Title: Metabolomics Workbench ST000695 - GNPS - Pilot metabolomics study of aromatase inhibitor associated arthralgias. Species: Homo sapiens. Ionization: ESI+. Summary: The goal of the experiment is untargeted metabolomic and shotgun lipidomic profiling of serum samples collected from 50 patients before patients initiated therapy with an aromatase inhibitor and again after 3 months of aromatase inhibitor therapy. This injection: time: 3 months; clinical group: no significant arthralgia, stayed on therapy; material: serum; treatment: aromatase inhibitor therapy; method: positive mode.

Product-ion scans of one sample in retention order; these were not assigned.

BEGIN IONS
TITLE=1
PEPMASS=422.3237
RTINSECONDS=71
422.323 100
405.163 53
349.094 32
195.037 16
405.312 14
293.035 13
175.015 5
116.966 4
405.259 3
256.933 3
331.158 3
387.308 3
315.006 3
123.117 2
END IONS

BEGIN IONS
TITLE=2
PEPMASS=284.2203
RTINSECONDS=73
284.222 100
98.985 92
267.173 57
155.044 25
267.138 23
116.032 18
211.107 18
249.186 9
57.072 7
115.977 5
207.174 3
138.968 3
114.965 2
133.063 1
END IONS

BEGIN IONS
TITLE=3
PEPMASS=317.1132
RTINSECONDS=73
317.112 100
256.965 30
300.269 14
264.247 10
274.973 7
282.250 6
136.926 5
236.245 5
157.066 4
275.937 4
282.265 3
57.071 2
98.975 2
123.121 2
END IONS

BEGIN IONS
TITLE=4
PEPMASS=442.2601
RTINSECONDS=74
397.200 100
442.258 33
263.126 27
119.085 12
425.318 11
207.100 9
135.081 6
133.065 5
199.117 4
107.085 3
171.116 3
382.196 2
157.099 2
217.115 2
END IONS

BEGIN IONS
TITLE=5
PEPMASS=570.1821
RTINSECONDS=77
570.182 100
184.072 38
552.334 18
460.213 11
185.075 10
186.078 6
104.108 6
212.237 5
350.244 4
105.111 3
274.274 3
535.396 3
125.001 2
568.527 2
END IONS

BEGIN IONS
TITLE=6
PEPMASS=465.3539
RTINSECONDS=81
405.168 100
448.171 33
336.050 17
233.116 9
392.108 9
233.229 5
405.191 4
447.332 3
412.312 3
224.169 2
391.096 2
195.030 2
59.064 2
END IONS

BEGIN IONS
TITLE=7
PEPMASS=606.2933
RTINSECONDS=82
606.294 100
547.216 29
496.196 6
496.180 6
548.352 5
288.249 5
386.215 5
104.106 4
184.075 3
548.322 3
120.059 3
218.024 1
288.233 1
119.085 1
END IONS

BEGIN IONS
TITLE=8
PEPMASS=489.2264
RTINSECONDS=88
489.228 100
59.063 31
472.276 17
105.069 8
249.107 4
195.032 2
250.120 2
119.087 2
135.076 2
471.304 2
273.184 1
249.124 1
134.074 1
369.172 1
END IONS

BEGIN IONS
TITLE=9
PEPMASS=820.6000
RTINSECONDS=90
820.597 100
542.320 19
635.384 11
518.319 3
483.247 2
133.085 2
803.566 2
177.112 1
89.061 1
459.250 1
221.137 1
591.349 1
END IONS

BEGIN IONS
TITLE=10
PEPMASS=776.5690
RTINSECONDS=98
776.574 100
591.360 14
518.319 3
716.261 3
133.087 2
177.113 2
496.328 2
89.062 2
300.294 2
497.343 2
534.305 2
519.329 1
547.347 1
459.250 1
END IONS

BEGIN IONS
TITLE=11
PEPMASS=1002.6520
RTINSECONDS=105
1002.659 100
991.673 15
518.321 12
534.296 11
496.334 11
748.278 3
499.343 2
522.355 1
104.107 1
497.352 1
459.258 1
534.317 1
755.001 1
910.540 1
END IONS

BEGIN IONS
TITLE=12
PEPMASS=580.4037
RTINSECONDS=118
522.355 100
580.405 18
184.073 13
504.345 5
104.107 3
END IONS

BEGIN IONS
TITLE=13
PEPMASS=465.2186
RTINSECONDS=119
235.147 100
331.144 64
237.165 25
220.123 22
313.134 17
197.073 14
223.150 14
299.117 11
281.112 11
220.132 10
448.344 9
131.087 9
119.084 9
409.119 7
END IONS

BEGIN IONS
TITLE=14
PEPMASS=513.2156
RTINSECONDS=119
457.151 100
513.221 66
319.193 9
195.039 8
186.074 7
232.984 5
432.402 5
496.404 4
393.170 3
478.399 3
185.077 3
184.074 3
461.936 2
442.370 2
END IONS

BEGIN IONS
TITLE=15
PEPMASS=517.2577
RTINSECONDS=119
517.259 100
119.085 36
500.305 13
383.190 7
133.068 7
105.074 5
113.099 4
458.292 3
END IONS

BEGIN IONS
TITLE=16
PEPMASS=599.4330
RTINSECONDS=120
319.195 100
599.434 50
337.206 13
526.295 3
489.252 3
59.063 2
219.173 2
470.241 1
539.225 1
364.180 1
582.358 1
318.172 1
539.345 1
470.218 1
END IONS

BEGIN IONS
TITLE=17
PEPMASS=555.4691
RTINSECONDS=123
510.352 100
555.469 22
184.074 14
492.350 8
497.275 6
495.152 4
497.334 4
497.347 3
520.438 3
104.108 3
371.094 3
372.104 3
538.406 3
452.214 3
END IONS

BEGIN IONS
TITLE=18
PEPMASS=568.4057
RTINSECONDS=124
510.355 100
568.406 11
184.073 10
492.345 6
104.107 1
374.302 1
508.762 1
END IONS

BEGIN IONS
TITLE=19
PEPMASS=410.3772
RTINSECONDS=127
410.375 100
149.023 92
393.225 45
59.063 37
115.075 8
369.203 8
261.147 6
167.034 4
113.134 4
332.957 4
101.061 3
97.066 3
249.179 3
393.311 3
END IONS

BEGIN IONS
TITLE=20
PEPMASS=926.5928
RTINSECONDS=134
438.377 100
421.353 24
394.354 20
239.149 20
395.354 16
378.326 10
396.363 8
377.328 7
531.278 7
195.123 6
196.127 5
548.314 3
926.593 3
379.344 2
END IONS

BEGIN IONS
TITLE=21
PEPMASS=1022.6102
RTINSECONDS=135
492.344 100
534.275 13
1022.604 10
433.156 6
531.280 1
END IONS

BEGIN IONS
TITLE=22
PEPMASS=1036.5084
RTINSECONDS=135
531.274 100
548.301 36
1036.506 26
397.201 6
119.087 3
411.180 3
263.129 2
307.118 2
489.216 1
547.269 1
506.359 1
END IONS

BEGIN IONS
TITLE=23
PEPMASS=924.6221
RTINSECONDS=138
394.352 100
377.324 60
195.123 31
924.614 15
411.043 5
531.263 4
847.602 4
865.625 3
393.085 3
907.623 2
531.282 2
510.373 2
133.088 2
864.614 2
END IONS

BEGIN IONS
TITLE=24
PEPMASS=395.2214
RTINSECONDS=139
378.331 100
195.123 84
313.168 73
196.128 47
354.192 36
395.220 20
133.087 17
89.062 15
331.178 13
170.995 12
156.980 10
173.012 10
134.091 9
201.046 7
END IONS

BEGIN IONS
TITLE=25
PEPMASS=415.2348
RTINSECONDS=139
295.195 100
313.208 25
355.221 16
119.085 6
373.228 3
315.173 2
373.266 1
373.217 1
296.203 1
355.257 1
END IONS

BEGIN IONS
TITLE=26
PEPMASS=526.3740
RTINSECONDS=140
526.377 100
184.073 34
509.187 21
185.077 16
186.078 9
327.203 9
508.372 6
321.028 3
177.115 2
453.121 2
509.406 2
445.400 2
125.002 2
87.101 1
END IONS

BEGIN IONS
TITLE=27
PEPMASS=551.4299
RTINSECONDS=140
295.195 100
534.289 99
551.434 82
313.208 29
119.085 24
120.090 15
357.288 11
414.207 9
399.207 8
134.069 8
400.213 6
238.167 6
413.179 6
264.133 6
END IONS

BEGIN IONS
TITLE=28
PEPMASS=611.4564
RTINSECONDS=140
295.194 100
551.435 79
313.205 27
576.475 21
558.455 11
594.488 9
569.456 8
280.238 8
594.460 7
355.214 6
279.230 4
295.058 4
404.361 3
295.221 3
END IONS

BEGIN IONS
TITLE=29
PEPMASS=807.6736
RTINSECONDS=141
551.438 100
295.195 53
807.682 46
490.225 37
313.209 34
569.447 30
649.410 29
491.214 28
489.213 28
551.417 21
747.445 21
687.335 15
651.424 13
747.378 10
END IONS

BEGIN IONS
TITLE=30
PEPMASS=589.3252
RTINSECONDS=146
589.326 100
59.062 14
531.277 2
119.084 1
END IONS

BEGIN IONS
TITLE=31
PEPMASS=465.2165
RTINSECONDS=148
331.146 100
235.149 81
220.125 31
237.163 23
223.146 10
465.214 9
225.071 9
299.122 8
281.110 7
251.145 5
195.033 5
197.069 5
222.143 4
223.162 4
END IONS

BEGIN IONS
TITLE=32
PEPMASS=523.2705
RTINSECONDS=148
523.272 100
403.213 29
329.324 21
59.063 13
505.430 13
184.072 12
487.429 5
104.106 4
59.069 3
505.349 3
421.239 3
385.287 2
195.032 2
328.330 2
END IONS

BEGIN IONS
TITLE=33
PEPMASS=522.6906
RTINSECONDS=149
328.321 100
184.073 25
504.347 14
100.075 4
504.420 4
104.108 4
339.281 2
328.275 2
310.308 2
505.374 2
459.224 2
124.996 1
486.419 1
328.362 1
END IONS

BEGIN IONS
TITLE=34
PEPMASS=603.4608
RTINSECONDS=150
321.212 100
603.466 68
339.220 16
END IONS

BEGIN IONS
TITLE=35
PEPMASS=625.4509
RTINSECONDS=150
625.447 100
343.200 40
526.380 7
524.351 3
431.334 3
237.086 1
59.063 1
507.280 1
END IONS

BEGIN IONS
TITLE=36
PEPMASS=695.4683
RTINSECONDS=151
554.342 100
695.459 74
104.108 15
412.199 14
487.277 11
580.517 8
562.317 8
506.299 8
219.026 7
100.116 5
412.054 3
END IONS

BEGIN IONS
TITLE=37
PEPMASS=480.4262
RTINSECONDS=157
480.425 100
427.356 25
445.373 12
223.067 12
457.342 10
297.078 10
463.374 10
371.107 9
165.093 9
355.066 8
207.031 7
239.155 7
281.051 7
133.087 7
END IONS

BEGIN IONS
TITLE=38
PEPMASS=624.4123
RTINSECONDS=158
624.412 100
59.063 18
571.486 10
525.361 10
465.195 9
562.323 9
607.228 6
580.346 6
465.245 5
430.381 4
589.408 3
259.009 3
562.340 3
506.270 3
END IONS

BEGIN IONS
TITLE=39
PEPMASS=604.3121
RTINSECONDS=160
604.310 100
321.205 42
322.223 38
339.219 17
322.207 16
546.352 13
59.065 6
END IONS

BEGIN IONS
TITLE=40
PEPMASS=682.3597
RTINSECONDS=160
682.363 100
637.301 24
581.240 13
525.180 3
393.082 1
337.026 1
680.179 1
622.344 1
END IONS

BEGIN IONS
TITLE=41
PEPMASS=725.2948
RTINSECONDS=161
195.036 100
725.302 52
637.303 12
695.318 7
686.793 6
637.323 5
88.077 5
116.967 5
695.281 5
531.283 5
581.240 4
152.986 3
638.313 3
637.283 3
END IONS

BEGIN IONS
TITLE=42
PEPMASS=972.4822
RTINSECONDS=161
637.305 100
654.331 23
581.243 16
972.482 15
638.307 3
525.179 2
END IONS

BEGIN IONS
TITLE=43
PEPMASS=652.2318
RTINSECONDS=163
635.279 100
635.304 67
592.485 16
321.202 9
184.076 8
268.316 5
END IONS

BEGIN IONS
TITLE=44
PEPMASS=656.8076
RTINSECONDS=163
639.310 100
583.248 39
637.303 22
582.244 9
640.312 8
527.182 8
581.242 8
656.810 5
526.182 4
584.249 4
638.315 3
654.333 3
525.182 3
337.025 2
END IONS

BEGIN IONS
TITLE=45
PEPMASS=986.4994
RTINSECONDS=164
682.359 100
637.306 96
986.494 20
581.240 19
654.327 19
676.265 7
638.306 6
660.289 5
675.278 3
659.311 3
655.335 3
659.282 3
683.379 2
683.348 2
END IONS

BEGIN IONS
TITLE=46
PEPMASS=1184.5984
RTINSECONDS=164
531.273 100
1184.599 36
548.299 11
637.303 6
397.200 4
411.178 3
119.085 2
654.330 2
307.117 2
263.127 2
END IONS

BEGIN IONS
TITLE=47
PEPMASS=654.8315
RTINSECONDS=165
637.303 100
581.242 73
638.310 49
525.180 22
582.247 18
337.025 7
393.087 7
469.118 4
526.183 4
END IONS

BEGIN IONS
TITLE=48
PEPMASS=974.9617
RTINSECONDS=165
637.304 100
659.286 75
974.964 56
638.309 23
581.243 20
654.331 17
639.307 15
640.315 7
655.331 5
582.248 5
525.182 4
656.336 4
660.290 3
641.316 3
END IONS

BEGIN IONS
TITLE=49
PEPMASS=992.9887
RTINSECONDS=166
637.304 100
695.357 79
654.332 22
581.244 17
992.997 7
638.312 5
659.299 4
696.364 2
682.346 2
675.260 1
661.310 1
655.321 1
59.062 1
END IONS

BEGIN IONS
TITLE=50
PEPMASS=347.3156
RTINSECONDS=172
347.311 100
151.088 14
302.968 14
267.269 13
214.954 12
287.231 10
155.102 10
110.978 8
59.065 8
107.089 4
269.313 3
227.060 3
139.004 2
END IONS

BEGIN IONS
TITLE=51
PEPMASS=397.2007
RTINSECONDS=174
397.205 100
119.084 95
149.022 24
380.219 22
150.025 17
133.066 16
263.127 15
256.963 12
336.982 12
277.025 11
277.039 10
101.055 8
337.087 7
276.962 6
END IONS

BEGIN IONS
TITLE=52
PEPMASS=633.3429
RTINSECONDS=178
633.341 100
59.064 14
534.257 7
195.036 6
103.092 5
591.440 4
353.211 3
491.198 3
533.293 3
532.278 2
519.301 2
100.115 2
453.206 2
119.085 2
END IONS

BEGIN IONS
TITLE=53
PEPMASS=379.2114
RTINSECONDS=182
326.231 100
362.256 63
344.247 37
214.952 35
251.202 30
258.965 29
149.019 25
362.241 22
308.222 17
215.187 15
280.241 15
154.935 9
256.968 9
233.191 7
END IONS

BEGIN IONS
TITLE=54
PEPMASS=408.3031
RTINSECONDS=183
250.178 100
221.174 66
391.341 36
266.175 31
195.124 29
362.304 27
149.023 23
206.149 17
391.292 14
164.106 11
81.019 11
220.164 9
406.286 9
150.088 9
END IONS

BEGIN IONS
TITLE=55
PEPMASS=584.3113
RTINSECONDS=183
584.312 100
539.253 66
159.082 17
567.460 10
231.078 8
195.040 8
372.057 7
373.094 6
483.195 6
299.147 5
483.206 4
107.051 4
175.012 4
371.049 4
END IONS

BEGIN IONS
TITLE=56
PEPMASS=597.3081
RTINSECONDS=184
597.308 100
562.487 28
59.063 12
580.510 6
544.486 6
579.486 3
317.271 3
195.035 3
281.249 3
473.140 3
561.489 3
526.476 3
299.259 2
418.364 2
END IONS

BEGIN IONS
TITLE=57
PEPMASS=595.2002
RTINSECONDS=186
560.468 100
595.195 49
524.457 47
578.468 43
542.463 31
59.063 28
559.467 26
405.349 13
551.269 9
560.505 8
515.381 7
119.087 7
578.516 7
195.042 7
END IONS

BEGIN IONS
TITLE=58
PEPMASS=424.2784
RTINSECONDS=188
424.277 100
237.145 38
239.148 27
266.150 15
407.341 14
407.317 8
133.083 8
422.264 7
230.253 5
96.992 5
101.061 4
149.026 4
389.332 4
152.997 3
END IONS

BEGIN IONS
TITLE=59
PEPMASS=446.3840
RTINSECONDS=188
446.378 100
59.064 37
281.249 11
428.347 9
156.139 8
411.340 5
END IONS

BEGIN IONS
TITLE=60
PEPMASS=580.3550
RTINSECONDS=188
195.035 100
580.359 19
116.969 12
152.990 3
545.476 2
134.975 2
END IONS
